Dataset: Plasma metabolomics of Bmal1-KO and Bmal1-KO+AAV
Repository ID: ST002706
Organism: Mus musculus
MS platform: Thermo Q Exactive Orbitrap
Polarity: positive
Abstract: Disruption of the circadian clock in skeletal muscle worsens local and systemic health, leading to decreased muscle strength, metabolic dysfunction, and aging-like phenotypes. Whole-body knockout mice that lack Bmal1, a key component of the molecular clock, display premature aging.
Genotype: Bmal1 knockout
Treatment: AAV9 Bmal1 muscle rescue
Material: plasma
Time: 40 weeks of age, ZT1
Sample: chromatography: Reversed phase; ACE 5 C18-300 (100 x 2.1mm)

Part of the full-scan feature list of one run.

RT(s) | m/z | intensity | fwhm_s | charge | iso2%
71 | 174.087 | 1.6e6 | 2 | 1 | -
71 | 119.083 | 2.3e6 | 3 | - | -
72 | 118.086 | 6.3e8 | 3 | 1 | -
72 | 72.081 | 7.1e7 | 3 | 1 | -
72 | 186.105 | 1.4e6 | 3 | - | -
72 | 230.095 | 5.1e7 | 2 | 1 | 4
72 | 140.068 | 4.5e6 | 3 | 1 | -
72 | 459.183 | 2.3e6 | 2 | 1 | 9
72 | 252.077 | 2.0e6 | 3 | 1 | 3
72 | 268.051 | 2.1e6 | 4 | 1 | 11
74 | 189.123 | 2.5e6 | 2 | 1 | -
74 | 219.026 | 1.8e6 | 1 | - | -
76 | 171.076 | 1.6e6 | 2 | 1 | 3
76 | 176.103 | 1.6e6 | 2 | 1 | -
77 | 157.024 | 1.2e6 | 3 | 1 | -
77 | 173.092 | 1.2e6 | 3 | 1 | -
77 | 155.028 | 2.1e6 | 6 | 2 | -
77 | 231.097 | 1.2e6 | 2 | 1 | -
78 | 205.118 | 2.5e7 | 2 | 1 | 1
78 | 148.096 | 1.1e7 | 2 | 1 | 1
78 | 140.031 | 2.1e6 | 3 | 1 | -
78 | 118.050 | 2.0e6 | 3 | 1 | -
78 | 233.981 | 1.7e6 | 6 | - | -
79 | 128.023 | 2.1e6 | 7 | 1 | -
79 | 91.039 | 1.5e6 | 4 | 1 | -
79 | 113.021 | 1.1e6 | 5 | - | -
80 | 119.018 | 2.9e6 | 6 | - | -
80 | 155.042 | 1.3e6 | 3 | - | -
80 | 133.060 | 2.7e6 | 3 | 1 | -
80 | 115.050 | 2.3e6 | 3 | - | -
80 | 130.086 | 7.9e7 | 4 | 1 | -
80 | 152.068 | 1.4e6 | 2 | 1 | -
81 | 84.081 | 1.2e6 | 6 | 1 | -
81 | 230.149 | 1.8e6 | 2 | 1 | -
81 | 219.097 | 1.5e6 | 2 | 1 | -
82 | 280.138 | 5.4e6 | 3 | 1 | 2
82 | 262.128 | 1.4e6 | 3 | 1 | -
84 | 141.066 | 2.6e6 | 3 | 1 | -
85 | 189.123 | 3.2e6 | 3 | 1 | 1
86 | 146.117 | 1.7e7 | 3 | 1 | -
86 | 148.042 | 6.1e6 | 5 | 1 | 5
86 | 189.086 | 2.1e6 | 4 | 1 | -
86 | 211.068 | 1.0e6 | 3 | 1 | -
86 | 203.052 | 4.0e6 | 1 | 1 | -
87 | 115.050 | 3.6e6 | 3 | 1 | -
87 | 133.059 | 2.6e6 | 3 | - | -
87 | 265.111 | 4.7e6 | 5 | 1 | 4
88 | 259.092 | 3.7e6 | 3 | 1 | 2
90 | 173.055 | 7.8e6 | 3 | 1 | 1
90 | 367.085 | 1.9e6 | 2 | 1 | 3
90 | 231.097 | 1.3e6 | 3 | 1 | -
90 | 195.037 | 5.1e6 | 3 | 1 | -
91 | 211.011 | 1.8e6 | 3 | 1 | 7
91 | 322.106 | 4.3e6 | 2 | 1 | 4
91 | 113.035 | 9.3e6 | 3 | - | -
91 | 150.058 | 2.8e8 | 3 | 1 | 5
91 | 133.032 | 3.7e7 | 3 | 1 | 3
91 | 104.053 | 1.5e7 | 3 | 1 | 5
92 | 172.040 | 4.3e6 | 3 | 1 | 6
92 | 102.055 | 1.5e6 | 3 | 1 | -
92 | 152.070 | 1.4e6 | 3 | 1 | -
92 | 269.073 | 1.4e6 | 2 | 1 | -
93 | 177.086 | 1.6e6 | 4 | - | -
94 | 197.053 | 2.7e6 | 4 | 1 | -
95 | 175.071 | 2.8e6 | 4 | 1 | -
95 | 147.076 | 1.3e6 | 4 | 1 | -
96 | 245.076 | 3.7e6 | 3 | 1 | 1
96 | 229.118 | 1.9e6 | 3 | 1 | -
96 | 267.058 | 1.4e6 | 4 | 1 | -
96 | 203.052 | 1.7e6 | 1 | - | -
101 | 203.052 | 4.6e6 | 1 | 1 | 3
101 | 219.026 | 1.3e6 | 1 | - | -
104 | 146.092 | 6.6e6 | 3 | 1 | -
105 | 123.055 | 1.5e7 | 3 | 1 | -
105 | 244.092 | 6.2e6 | 3 | 1 | 1
105 | 112.051 | 5.5e6 | 3 | 1 | 28
107 | 189.123 | 1.1e6 | 4 | 1 | -
110 | 118.050 | 2.4e6 | 3 | 1 | -
112 | 86.097 | 1.1e6 | 5 | 1 | -
112 | 159.969 | 1.0e6 | 45 | - | -
114 | 87.044 | 1.5e6 | 4 | 1 | -
116 | 140.068 | 1.5e6 | 12 | - | -
118 | 231.083 | 3.0e6 | 3 | 1 | 1
118 | 152.031 | 2.1e6 | 4 | 1 | -
118 | 130.050 | 2.2e7 | 3 | 1 | 1
119 | 169.035 | 7.4e7 | 3 | 1 | 1
119 | 337.063 | 1.7e6 | 3 | 1 | 2
119 | 191.017 | 1.2e6 | 3 | 1 | -
120 | 185.030 | 2.7e6 | 4 | 1 | -
121 | 118.050 | 2.1e6 | 4 | 1 | -
121 | 140.031 | 1.6e6 | 4 | 1 | -
122 | 168.065 | 2.6e6 | 3 | 1 | 1
122 | 150.054 | 1.1e6 | 3 | 1 | -
127 | 139.050 | 1.5e6 | 3 | 1 | -
134 | 231.060 | 1.2e6 | 4 | 1 | -
138 | 127.036 | 1.1e7 | 3 | 1 | 1
138 | 133.033 | 2.6e6 | 3 | 1 | 3
138 | 176.051 | 1.8e6 | 3 | 1 | 2
138 | 149.018 | 1.8e6 | 3 | 1 | -
138 | 262.012 | 1.3e6 | 3 | - | -
138 | 87.044 | 1.6e7 | 4 | 1 | 1
138 | 105.055 | 1.9e6 | 4 | - | -
141 | 86.097 | 7.7e7 | 4 | 1 | -
141 | 154.083 | 7.5e6 | 4 | - | -
141 | 132.102 | 4.0e8 | 4 | 1 | -
141 | 133.099 | 1.3e6 | 4 | - | -
142 | 250.079 | 1.6e6 | 4 | 1 | -
142 | 112.051 | 1.7e6 | 4 | - | -
145 | 154.047 | 1.3e6 | 4 | 1 | -
148 | 101.024 | 1.7e7 | 4 | 1 | 1
148 | 141.015 | 3.5e6 | 4 | 1 | 1
151 | 127.036 | 2.7e6 | 4 | 1 | -
151 | 87.044 | 2.4e6 | 4 | 1 | -
156 | 187.071 | 1.5e7 | 4 | 1 | 1
156 | 209.053 | 3.9e6 | 5 | 1 | 1
156 | 169.060 | 1.2e6 | 4 | 1 | -
156 | 160.133 | 1.8e6 | 5 | - | -
157 | 142.164 | 3.7e7 | 3 | 1 | 1
157 | 96.159 | 3.4e6 | 3 | 1 | -
158 | 141.158 | 4.2e6 | 3 | - | -
158 | 318.165 | 1.4e6 | 3 | 1 | -
158 | 140.068 | 1.7e6 | 18 | 1 | -
159 | 132.102 | 5.9e8 | 5 | 1 | -
159 | 86.097 | 1.0e8 | 5 | 1 | -
159 | 154.083 | 1.0e7 | 5 | 1 | -
159 | 91.113 | 2.4e6 | 5 | - | -
159 | 138.122 | 1.6e7 | 5 | - | -
160 | 133.099 | 1.9e6 | 6 | - | -
160 | 134.105 | 2.0e6 | 6 | - | -
162 | 132.060 | 1.6e6 | 2 | - | -
175 | 294.154 | 1.5e6 | 5 | 1 | 2
183 | 113.035 | 7.7e6 | 4 | 1 | 3
183 | 267.058 | 3.4e6 | 4 | 1 | 2
183 | 245.076 | 2.6e6 | 4 | 1 | 2
189 | 162.058 | 1.4e6 | 5 | 1 | -
192 | 160.133 | 8.0e6 | 6 | 1 | -
192 | 294.154 | 2.2e6 | 6 | 1 | 2
213 | 140.068 | 2.1e6 | 11 | 1 | -
215 | 188.101 | 1.4e7 | 5 | 1 | -
215 | 123.044 | 4.2e6 | 5 | 1 | -
215 | 171.074 | 2.1e6 | 5 | 1 | -
215 | 165.054 | 3.5e7 | 5 | 1 | -
215 | 136.075 | 1.4e7 | 5 | 1 | -
215 | 118.086 | 4.1e6 | 8 | - | -
215 | 119.049 | 3.2e6 | 5 | 1 | -
215 | 158.961 | 2.1e6 | 277 | - | -
215 | 142.095 | 1.1e6 | 5 | - | -
215 | 182.081 | 2.1e8 | 5 | 1 | -
215 | 220.036 | 1.5e6 | 4 | 1 | -
215 | 204.062 | 1.0e7 | 4 | - | -
216 | 147.044 | 1.7e6 | 5 | 1 | -
216 | 184.085 | 1.7e6 | 5 | 1 | -
217 | 141.958 | 1.9e6 | 197 | - | -
218 | 79.018 | 1.2e6 | 7 | - | -
221 | 159.969 | 1.0e6 | 190 | - | -
245 | 203.052 | 1.2e6 | 1 | - | -
252 | 203.052 | 1.3e6 | 1 | - | -
263 | 203.052 | 1.6e6 | 1 | - | -
270 | 203.052 | 2.2e6 | 1 | - | -
294 | 204.123 | 4.1e7 | 10 | 1 | 1
318 | 153.065 | 1.6e6 | 7 | 1 | 2
338 | 175.047 | 2.2e6 | 9 | 1 | -
338 | 153.065 | 1.9e6 | 9 | 1 | -
349 | 88.024 | 1.1e6 | 160 | - | -
362 | 229.154 | 2.4e6 | 5 | 1 | 1
364 | 247.128 | 1.2e6 | 3 | 1 | 1
371 | 99.531 | 1.0e6 | 40 | - | -
380 | 90.526 | 1.2e6 | 34 | - | -
381 | 107.049 | 1.3e6 | 3 | - | -
381 | 166.086 | 6.7e8 | 3 | 1 | 1
381 | 120.081 | 1.6e8 | 3 | 1 | -
381 | 172.106 | 4.6e7 | 3 | 1 | -
381 | 188.068 | 1.4e7 | 3 | 1 | -
381 | 126.101 | 8.8e6 | 3 | 1 | -
381 | 149.059 | 8.2e6 | 3 | 1 | -
381 | 131.049 | 3.9e6 | 3 | 1 | -
381 | 103.054 | 3.1e6 | 3 | 1 | -
381 | 210.050 | 1.1e6 | 2 | - | -
382 | 171.102 | 1.8e6 | 3 | - | -
382 | 167.083 | 2.7e6 | 3 | - | -
382 | 267.133 | 2.1e6 | 2 | 1 | -
383 | 166.031 | 1.0e6 | 1 | - | -
383 | 90.526 | 1.5e6 | 88 | - | -
385 | 140.068 | 1.5e6 | 11 | 1 | -
395 | 209.091 | 2.9e6 | 3 | 1 | -
402 | 245.149 | 1.3e6 | 3 | 1 | 1
403 | 127.050 | 3.7e6 | 2 | 1 | 1
403 | 220.117 | 8.4e6 | 2 | 1 | 1
403 | 242.099 | 1.4e6 | 2 | - | -
404 | 217.105 | 1.1e6 | 3 | 1 | -
405 | 218.138 | 6.4e6 | 2 | 1 | 1
417 | 160.075 | 2.9e6 | 3 | 1 | 1
417 | 177.102 | 1.6e6 | 3 | 1 | -
426 | 311.123 | 1.1e6 | 2 | 1 | 2
431 | 160.096 | 4.9e6 | 3 | 1 | 1
432 | 297.144 | 1.3e6 | 3 | 1 | 2
433 | 114.091 | 2.9e6 | 3 | 1 | -
440 | 261.144 | 1.0e6 | 3 | 1 | 2
451 | 261.144 | 6.3e6 | 3 | 1 | 1
451 | 232.154 | 1.5e6 | 2 | 1 | 1
